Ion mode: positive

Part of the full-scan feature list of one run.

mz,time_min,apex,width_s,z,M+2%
258.894,0.09,1.6e1,3,-,-
142.961,0.12,1.7e1,5,-,-
145.933,0.15,2.8e1,17,-,-
130.968,0.16,5.1e1,39,-,-
135.946,0.16,1.8e1,7,-,-
143.959,0.17,1.6e1,5,-,-
112.959,0.19,1.6e1,6,-,-
128.953,0.24,3.9e1,8,-,-
143.961,0.25,2.4e1,22,-,-
114.969,0.30,1.6e1,6,-,-
135.948,0.36,1.7e1,12,-,-
118.945,0.39,1.6e1,8,-,-
145.933,0.40,2.1e1,3,-,-
186.958,0.43,2.4e1,9,-,-
117.937,0.46,2.6e1,13,-,-
118.943,0.46,1.7e1,3,-,-
128.952,0.49,3.9e1,22,-,-
145.935,0.53,3.3e1,9,-,-
186.956,0.60,2.6e1,3,-,-
128.950,0.61,2.6e1,4,-,-
145.931,0.64,2.1e1,9,-,-
143.962,0.66,2.6e1,4,-,-
146.166,0.68,5.8e1,5,-,-
582.889,0.70,5.5e1,4,-,-
100.026,0.70,5.3e1,5,-,-
783.811,0.70,4.2e1,4,-,-
616.855,0.70,3.3e1,4,-,-
156.018,0.70,2.4e1,4,-,-
411.922,0.71,7.3e1,4,-,-
129.033,0.71,7.2e1,5,-,-
614.871,0.71,7.1e1,4,-,-
296.946,0.71,6.8e1,4,-,-
483.856,0.71,6.7e1,4,1,-
244.871,0.71,6.5e1,4,-,-
645.841,0.71,6.2e1,4,-,-
529.869,0.71,5.6e1,4,-,-
754.850,0.71,5.5e1,3,-,-
584.886,0.71,5.5e1,4,-,-
499.888,0.71,5.0e1,4,-,-
327.897,0.71,4.6e1,3,-,-
222.908,0.71,4.5e1,3,-,-
133.002,0.71,4.3e1,4,-,-
330.854,0.71,4.3e1,3,-,-
583.893,0.71,4.1e1,3,-,-
901.794,0.71,3.7e1,3,-,-
497.914,0.71,3.5e1,4,-,-
683.815,0.71,3.5e1,3,-,-
752.855,0.71,3.2e1,4,-,-
271.944,0.71,3.2e1,3,-,-
538.881,0.71,2.9e1,3,-,-
637.817,0.71,2.9e1,3,-,-
110.679,0.71,2.9e1,3,-,-
369.879,0.71,2.8e1,4,-,-
636.809,0.71,2.6e1,3,-,-
470.910,0.71,2.6e1,3,-,-
840.849,0.71,2.4e1,3,-,-
1127.764,0.71,1.8e1,3,-,-
744.743,0.71,1.7e1,3,-,-
1129.745,0.71,1.6e1,3,-,-
556.861,0.72,6.7e1,4,-,-
450.897,0.72,6.4e1,4,-,-
452.899,0.72,6.0e1,3,-,-
481.850,0.72,5.6e1,3,-,-
416.871,0.72,5.6e1,3,-,-
482.858,0.72,5.5e1,3,-,-
615.861,0.72,5.5e1,4,-,-
301.899,0.72,5.2e1,3,-,-
498.901,0.72,5.0e1,3,-,-
675.819,0.72,4.6e1,4,-,-
232.931,0.72,4.5e1,4,-,-
784.821,0.72,4.1e1,4,-,-
115.993,0.72,3.8e1,4,-,-
900.786,0.72,3.8e1,3,-,-
898.791,0.72,3.5e1,4,-,-
684.826,0.72,3.4e1,3,-,-
242.002,0.72,3.3e1,3,-,-
265.932,0.72,3.3e1,4,-,-
567.841,0.72,3.1e1,3,-,-
110.319,0.72,2.9e1,3,-,-
568.847,0.72,2.8e1,3,-,-
153.035,0.72,2.5e1,4,-,-
149.954,0.72,2.4e1,4,-,-
204.973,0.72,2.2e1,3,-,-
902.780,0.72,2.2e1,2,-,-
913.792,0.72,2.0e1,3,-,-
1014.762,0.72,2.0e1,4,-,-
606.851,0.72,1.9e1,2,-,-
468.907,0.72,1.7e1,4,-,-
443.871,0.73,6.1e1,4,-,-
117.948,0.73,4.7e1,4,-,-
123.042,0.73,3.9e1,5,-,-
298.942,0.73,3.8e1,4,-,-
530.860,0.73,3.3e1,3,-,-
116.988,0.73,3.2e1,4,-,-
728.851,0.73,3.0e1,4,-,-
233.923,0.73,2.5e1,3,-,-
1013.783,0.73,1.7e1,3,-,-
127.027,0.73,1.7e1,4,-,-
267.932,0.74,2.3e1,3,-,-
170.070,0.74,2.1e1,4,-,-
